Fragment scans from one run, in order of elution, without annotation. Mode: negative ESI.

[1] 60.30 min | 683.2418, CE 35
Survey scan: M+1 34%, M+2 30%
309.0546 12
387.1465 67
409.1213 24
446.6918 21
461.4868 19
477.3369 21
503.4908 79
546.8923 42
551.3997 18
560.6016 10
563.4852 40
587.3860 16
595.2828 28
605.1484 20
607.1882 22
620.5356 15
625.3730 41
633.3608 38
639.3210 100
641.4614 49
645.4187 65
647.3225 40
651.3760 62
665.4702 78

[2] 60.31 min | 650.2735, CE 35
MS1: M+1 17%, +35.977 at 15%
524.3136 2
525.3078 5
526.4220 4
572.3838 4
573.3773 10
574.4352 15
615.4313 2
617.2515 90
618.3145 100

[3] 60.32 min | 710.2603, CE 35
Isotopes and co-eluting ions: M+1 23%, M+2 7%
345.1306 21
391.3983 26
417.3874 25
453.6867 31
461.3281 28
469.4069 32
523.3658 38
527.4854 23
529.3553 36
553.1649 23
571.2512 24
577.6708 26
587.0828 87
587.7737 62
588.3820 49
597.3020 25
621.0643 22
625.4400 22
635.4091 73
651.4821 24
667.3441 40
669.5247 20
677.1953 46
677.9929 28
679.3487 41
688.8749 29
692.4996 51
693.2917 100

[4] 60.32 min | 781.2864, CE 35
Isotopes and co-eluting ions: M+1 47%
468.8174 9
492.4285 9
523.1774 5
524.4932 14
545.1229 11
567.6148 10
587.4368 12
589.4490 5
593.2405 8
604.5541 5
609.1975 11
627.2707 8
631.3555 30
635.5429 8
647.1533 22
659.4056 5
660.5922 5
661.2966 44
695.2955 14
708.4597 18
717.5237 7
737.2998 100
738.1945 8
749.2850 20
758.8411 18
759.4706 12
763.4903 44
764.1165 14

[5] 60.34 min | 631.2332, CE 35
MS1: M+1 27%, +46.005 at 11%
587.3930 100

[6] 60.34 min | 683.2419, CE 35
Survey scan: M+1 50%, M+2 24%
361.3547 15
413.3752 12
443.3862 64
470.9211 16
489.3579 11
503.4644 15
519.1323 11
521.4149 28
545.2305 17
546.4460 17
559.1964 22
577.0472 20
579.4796 16
590.6191 7
611.2558 15
620.0742 75
621.5468 59
623.3066 25
628.3020 22
639.2222 100
641.2888 28
645.3163 19
647.3300 29
651.6479 30
664.2654 29
665.3794 93

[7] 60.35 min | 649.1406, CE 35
524.3019 5
572.2986 13
573.3211 3
616.2672 100
617.2851 26

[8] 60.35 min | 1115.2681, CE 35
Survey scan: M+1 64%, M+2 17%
351.3778 7
615.4756 3
659.3540 5
678.5197 3
704.0710 2
770.6078 2
796.4901 2
921.7394 8
947.4589 2
986.5374 3
995.3574 5
1027.1357 5
1028.2390 100
1030.4794 3
1050.8484 2
1054.6735 10
1071.8730 34
1084.5591 2
1091.5427 3
1097.0005 4

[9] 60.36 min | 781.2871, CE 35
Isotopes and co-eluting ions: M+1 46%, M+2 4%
281.1020 5
293.2561 22
309.0573 6
351.2333 16
447.8266 18
451.3923 17
545.3818 6
547.1899 12
549.2113 5
563.1285 5
587.1539 7
605.4887 8
631.2064 10
633.7747 10
637.4844 7
643.1505 8
661.6394 7
679.1591 21
685.4415 13
709.6572 7
719.2946 26
721.4765 31
727.3529 6
734.3712 9
737.5223 100
748.3795 7
762.2664 9
763.2838 51

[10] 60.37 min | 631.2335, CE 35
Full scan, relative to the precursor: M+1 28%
587.3113 100
613.3136 4

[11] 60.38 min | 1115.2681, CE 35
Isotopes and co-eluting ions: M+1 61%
367.9093 3
466.1488 4
491.3569 3
605.4453 2
647.3936 3
678.2810 4
704.0831 10
806.4030 2
986.1478 8
1027.3308 16
1028.3174 100
1029.9089 6
1072.0480 73
1097.4740 9

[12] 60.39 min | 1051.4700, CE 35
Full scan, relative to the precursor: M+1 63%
351.3528 46
633.7173 68
639.5070 30
676.9412 17
700.3724 100
701.2925 59
831.7250 35
845.5946 17
893.4908 24
922.9310 28
955.5383 11
965.5024 39
984.4602 35
1007.1504 21
1009.5898 93
1036.5198 32

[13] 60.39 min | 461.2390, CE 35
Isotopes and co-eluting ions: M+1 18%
142.8594 47
164.8471 5
213.0309 4
255.1831 6
299.2546 7
317.2926 100
331.1214 3
358.7939 56
389.2336 5
390.7367 15
399.1232 36
401.4138 25
417.2845 31
418.0085 2
426.2706 5
431.2252 9
432.3097 13
443.2910 9
444.4597 5
447.3771 7

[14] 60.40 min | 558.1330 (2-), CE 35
212.4014 4
419.4316 3
433.5378 4
439.2825 4
471.3431 3
496.8124 2
498.2990 5
512.2277 3
513.6863 100
514.3198 50
526.8992 5
529.3004 2
535.7127 46
537.3208 3
539.5048 6
540.2601 7
543.3361 2
703.0599 4

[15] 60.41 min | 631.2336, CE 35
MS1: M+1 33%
587.3476 100
613.3680 3

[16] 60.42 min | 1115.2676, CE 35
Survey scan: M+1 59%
324.8915 3
513.0405 6
615.2999 2
647.3647 10
659.1692 2
660.4253 6
703.9323 7
761.7952 4
821.4821 2
911.2617 2
940.6925 4
986.2307 4
1027.3909 33
1028.2754 100
1029.9724 4
1041.5671 5
1044.1390 4
1071.5159 31
1072.2202 71
1083.4771 3
1097.6266 2

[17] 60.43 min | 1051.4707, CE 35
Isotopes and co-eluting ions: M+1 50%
447.5010 17
529.3104 24
561.3568 42
707.0332 17
753.4392 28
761.6212 26
887.5300 20
889.2991 14
907.3468 62
962.6064 46
965.3965 52
999.7439 100
1007.3602 82
1015.9481 27

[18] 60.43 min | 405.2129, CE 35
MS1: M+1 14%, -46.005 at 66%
206.9862 11
239.0754 21
243.1177 9
254.9628 5
281.2204 24
297.2755 21
305.3182 10
307.3328 7
311.0349 7
318.9971 10
324.1747 6
325.3670 10
326.0295 5
329.1085 7
341.3625 19
351.1039 10
357.4381 6
359.3016 100
361.0558 14
362.0701 6
363.1916 17
375.2675 9
376.2182 7
377.3907 5
385.1145 10
387.4263 51
389.2874 6
390.2776 5

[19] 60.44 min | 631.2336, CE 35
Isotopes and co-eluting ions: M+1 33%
587.3384 27
588.3528 100
614.2451 2

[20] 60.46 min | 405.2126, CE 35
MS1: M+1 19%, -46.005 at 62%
223.2390 5
239.2644 12
261.3264 5
281.1624 16
289.2926 3
291.0010 5
305.0865 10
309.0342 4
313.2010 5
322.1885 6
325.3152 21
341.3213 11
347.1814 4
351.2121 4
359.2650 100
361.1366 10
363.4096 12
370.2080 3
373.3951 8
377.1744 2
386.2235 3
387.3848 50

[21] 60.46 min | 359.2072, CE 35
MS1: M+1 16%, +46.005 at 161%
209.0046 2
259.2686 2
279.1944 3
283.2055 3
299.0791 2
315.2083 2
326.2029 5
327.1456 100
340.3391 3
341.3943 23
343.3482 2

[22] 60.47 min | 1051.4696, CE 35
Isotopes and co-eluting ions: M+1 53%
390.3434 15
477.4316 18
565.4426 21
655.4521 41
659.4985 28
690.2037 16
739.5697 42
753.6419 15
893.2167 14
911.3794 14
927.7395 23
941.2350 32
991.2617 44
1005.0775 18
1007.6025 100
1019.3217 23
1033.1935 80
1035.7327 21

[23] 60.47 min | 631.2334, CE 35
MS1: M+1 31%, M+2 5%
544.4048 3
587.3329 42
588.3370 100
614.3339 3

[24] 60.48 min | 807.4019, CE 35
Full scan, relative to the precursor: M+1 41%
254.0575 19
357.7069 13
359.1180 100
397.3336 12
447.2675 15
448.6560 18
485.5296 25
534.3124 25
548.9727 15
558.3661 11
577.4762 13
611.3988 12
627.5339 41
631.3181 12
645.4699 16
673.4280 44
677.2734 14
687.4241 17
719.1887 22
727.3791 25
763.0219 27
763.9172 81
771.4731 24
774.7131 15
775.5074 39
777.5624 13
788.1711 22
789.8492 14

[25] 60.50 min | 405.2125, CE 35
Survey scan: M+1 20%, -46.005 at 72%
152.9696 3
177.1613 5
197.0417 4
239.2228 11
240.7719 7
253.1496 2
257.2441 9
281.3067 14
283.1685 3
287.3031 6
289.3252 6
297.3485 8
307.2236 13
315.1723 2
325.0132 6
327.0905 5
341.3643 40
342.3744 2
343.2961 8
345.3694 4
359.1919 100
361.2490 31
363.2521 5
373.0390 3
374.2196 5
376.3335 6
387.3285 36
390.1476 14

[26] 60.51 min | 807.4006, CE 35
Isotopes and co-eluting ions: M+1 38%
309.0534 12
349.1491 31
359.2676 45
403.2010 12
517.8163 7
544.8812 34
584.4852 27
594.2680 21
615.5360 13
633.3436 7
653.4556 9
663.4026 18
673.1711 9
707.6994 15
713.3151 17
720.4449 6
721.4821 39
723.5893 7
753.8006 9
760.1135 12
760.8926 7
763.3290 100
771.6620 19
774.5605 23
777.6993 6
779.5140 7
788.7073 52
789.3875 65

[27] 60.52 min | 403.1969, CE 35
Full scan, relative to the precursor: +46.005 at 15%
133.0475 14
155.0783 21
173.1524 20
231.1452 17
243.1858 23
265.0328 15
275.3217 67
279.3447 11
285.2059 13
289.0236 20
298.7470 13
305.1548 40
305.8136 14
307.0248 16
309.0709 14
313.3271 38
314.8777 21
319.0833 31
339.2537 39
343.4245 39
357.0383 42
359.1779 60
367.3886 91
373.8617 17
375.2144 100
384.9299 25
387.4712 20
388.2488 24

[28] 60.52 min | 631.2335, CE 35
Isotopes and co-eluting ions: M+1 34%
587.3401 20
588.3217 100
614.1933 2

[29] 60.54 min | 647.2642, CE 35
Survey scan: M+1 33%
523.1921 7
570.5890 2
571.3865 16
614.3976 10
615.3076 100

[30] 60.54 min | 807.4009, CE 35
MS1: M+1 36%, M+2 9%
323.2026 22
342.2556 23
358.9888 98
395.1272 17
401.6603 18
402.4860 19
563.2512 14
608.4163 16
615.1988 14
621.4379 16
631.2413 19
633.7032 16
641.6271 12
647.0494 41
655.5012 16
663.4689 19
687.2948 28
689.2222 36
701.4146 12
703.1974 19
719.1360 42
721.5842 23
745.5410 15
747.9954 24
763.2182 100
785.2928 14
789.0887 91
805.2094 17

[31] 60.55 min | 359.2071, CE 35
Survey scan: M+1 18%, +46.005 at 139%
259.3217 3
297.0519 3
327.1647 100
341.3547 12

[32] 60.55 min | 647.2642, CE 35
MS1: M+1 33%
523.3147 5
524.3116 6
571.3708 11
572.3511 12
615.2968 92
616.3076 100

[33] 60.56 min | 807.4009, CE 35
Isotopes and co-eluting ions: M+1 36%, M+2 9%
393.4551 29
403.0925 20
409.4379 20
412.4836 45
488.0944 18
539.5199 29
564.3358 16
588.2551 27
593.4804 59
601.4543 41
609.7028 16
621.1282 30
645.3422 68
655.6334 23
717.8946 84
721.6708 15
732.5667 26
741.2471 25
745.3295 73
746.4930 33
747.1266 26
749.5529 16
762.1505 16
764.4315 29
772.3578 100
777.5822 39
789.6349 43
790.3532 61

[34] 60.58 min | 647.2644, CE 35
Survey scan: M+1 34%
523.2606 6
571.4373 16
614.5659 11
615.3156 100

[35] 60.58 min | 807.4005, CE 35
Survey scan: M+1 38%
322.2552 19
359.1314 50
448.3223 45
479.6614 36
514.0853 17
521.6346 39
540.2666 22
569.1907 16
645.4124 28
652.3118 20
657.1705 17
666.9843 35
690.4822 16
697.6063 18
706.5699 15
719.4456 34
720.0779 17
722.3817 33
761.3356 29
763.1895 16
764.9011 33
766.5880 23
773.2523 19
775.4794 37
776.5248 36
786.1848 44
789.4056 100
790.7178 14

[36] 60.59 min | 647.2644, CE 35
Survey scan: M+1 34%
523.2501 4
524.2895 6
571.3437 7
572.4109 14
615.3095 52
616.3076 100

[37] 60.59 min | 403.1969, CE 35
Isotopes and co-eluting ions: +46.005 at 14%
127.0885 12
158.8403 47
171.1858 14
187.1245 6
231.1180 22
233.2555 6
247.0796 10
261.0152 14
264.9981 16
291.0930 17
294.2108 28
299.0367 44
307.1114 7
309.0707 10
317.0742 98
329.3741 14
341.0589 39
343.2284 33
357.2098 100
358.9876 88
365.0211 15
367.4144 40
373.0617 27
375.9901 17
385.2900 98

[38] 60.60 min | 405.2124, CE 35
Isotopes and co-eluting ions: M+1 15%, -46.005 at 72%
148.8924 22
222.8012 14
267.3148 4
274.8747 11
280.9121 36
311.0431 73
316.3564 5
323.0214 10
325.9203 16
334.3586 48
342.2248 35
345.2318 8
345.9480 52
348.0908 39
352.2308 26
359.1436 28
360.3590 100
375.3521 16
378.8220 23
387.1081 23
388.1936 14
392.3629 7

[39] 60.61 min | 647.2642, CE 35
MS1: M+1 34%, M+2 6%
523.3417 7
571.3510 18
614.5788 19
615.2890 100

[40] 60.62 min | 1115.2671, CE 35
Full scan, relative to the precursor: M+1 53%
535.7008 2
588.3276 6
659.3826 26
677.3500 5
703.0053 4
833.6289 2
920.7976 6
976.1565 3
980.7678 4
985.1724 3
1014.3456 7
1026.5988 13
1027.2474 100
1029.1765 2
1041.6500 5
1051.0923 5
1053.4728 4
1067.0632 5
1071.0822 81
1079.6068 7
1095.9241 9
1097.5935 3

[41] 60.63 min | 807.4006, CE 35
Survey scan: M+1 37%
309.3442 21
354.9705 22
447.2291 19
455.1816 23
560.3610 42
573.4038 73
601.6864 27
611.5430 27
619.2160 40
633.3825 52
634.5274 37
677.8917 26
690.5473 49
705.6381 68
709.6683 49
717.8007 48
721.6371 54
722.3633 57
727.6450 46
733.4888 34
746.4586 20
764.2009 100
780.5953 27
783.4534 20
787.1127 28
789.6776 21
790.3326 31
793.0818 19

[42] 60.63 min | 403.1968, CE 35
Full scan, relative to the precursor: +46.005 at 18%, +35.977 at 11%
134.9806 16
186.9634 17
251.2821 11
259.3040 29
271.2046 22
274.9789 20
281.2847 45
287.1204 19
305.2922 89
306.9506 28
311.0442 13
313.0412 15
325.0442 21
327.3860 14
331.3275 40
332.8888 13
339.1142 41
343.3165 13
345.1357 23
357.3303 98
359.1796 87
361.3071 14
367.3254 100
371.2932 24
374.8788 46
382.8652 12
384.8066 84
385.7520 58

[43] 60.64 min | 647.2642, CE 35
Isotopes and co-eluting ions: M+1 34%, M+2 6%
523.2405 4
524.3836 5
571.5233 8
572.3642 12
615.3006 36
616.3250 100

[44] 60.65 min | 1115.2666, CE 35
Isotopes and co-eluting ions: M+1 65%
367.3767 5
617.3425 3
657.4843 3
659.4009 7
691.5916 5
703.2535 7
784.1362 3
817.0355 2
979.5643 3
1027.2810 100
1028.7279 11
1029.3540 6
1039.4993 4
1050.7660 4
1053.2147 5
1070.9633 46
1071.6479 6
1096.5402 7
1097.2842 2
1098.0233 2

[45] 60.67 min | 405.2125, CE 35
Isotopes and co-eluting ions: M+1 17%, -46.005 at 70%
191.1321 8
210.1212 2
239.1105 6
260.0356 6
264.2125 12
268.2671 8
273.0552 7
281.0256 5
292.9835 27
311.0380 100
312.2456 4
315.7713 4
326.1296 7
334.2230 6
346.2819 6
347.0104 3
351.4363 15
353.2090 16
360.3645 93
361.7995 24
362.7119 3
370.0512 13
371.3202 9
388.6729 19
392.1507 11

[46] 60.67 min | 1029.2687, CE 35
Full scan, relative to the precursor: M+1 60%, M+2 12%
557.4636 4
563.5282 6
565.3973 3
593.3987 6
658.0855 9
703.4263 6
716.6511 7
769.4583 3
798.2266 6
821.0868 5
853.4808 6
906.3142 6
945.2562 6
976.1029 3
983.3867 2
985.2192 100
985.9047 11
993.0776 4
997.4753 3

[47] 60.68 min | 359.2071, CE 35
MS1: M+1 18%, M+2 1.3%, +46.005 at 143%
148.1831 3
201.1478 5
241.2987 4
243.2061 3
265.1354 4
269.9454 5
274.1558 6
283.1918 3
284.0261 3
288.9334 2
297.1738 5
313.7308 5
315.3216 3
316.0755 9
324.2808 3
327.1111 12
328.2707 100
332.1335 5
341.3041 54
342.3442 49
343.3104 8

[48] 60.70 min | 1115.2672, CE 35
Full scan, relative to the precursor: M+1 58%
350.2941 5
367.2177 8
556.4433 2
567.2759 10
623.3713 4
659.3199 16
702.8796 9
835.4642 4
889.3763 4
905.6492 5
927.2103 4
1019.2664 5
1025.8142 5
1027.1572 100
1029.2288 3
1053.3534 21
1071.2864 63
1083.3558 15
1097.3433 24

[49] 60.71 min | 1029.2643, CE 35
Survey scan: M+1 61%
291.2540 4
325.1668 2
625.3218 5
627.1217 16
659.2290 6
697.5568 5
718.4417 6
811.1345 4
821.3057 4
841.2452 7
941.2178 6
945.6287 5
954.9006 10
968.1473 5
984.6130 21
985.4114 100
992.9048 5
1010.4048 6

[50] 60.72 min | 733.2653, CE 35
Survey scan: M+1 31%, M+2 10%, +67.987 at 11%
646.9754 4
657.2527 4
689.3510 100
711.9702 2
715.3246 3

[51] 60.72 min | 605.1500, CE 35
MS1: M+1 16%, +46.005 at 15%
269.0818 100
311.1473 4
431.1447 2
443.2261 6
473.2750 35
544.0126 3
545.2188 38
561.4261 4
563.3310 58
587.3975 3

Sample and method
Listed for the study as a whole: Petroselinum crispum, blank sample
Instrument: LTQ-FT (Thermo Fisher Scientific)
Sample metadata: cultivar: Paramount; treatment: cultivation shelf grown, 15N labeled; organism: Petroselinum crispum; tissue: shoot
Study: LC-MS analysis of parsley
Repository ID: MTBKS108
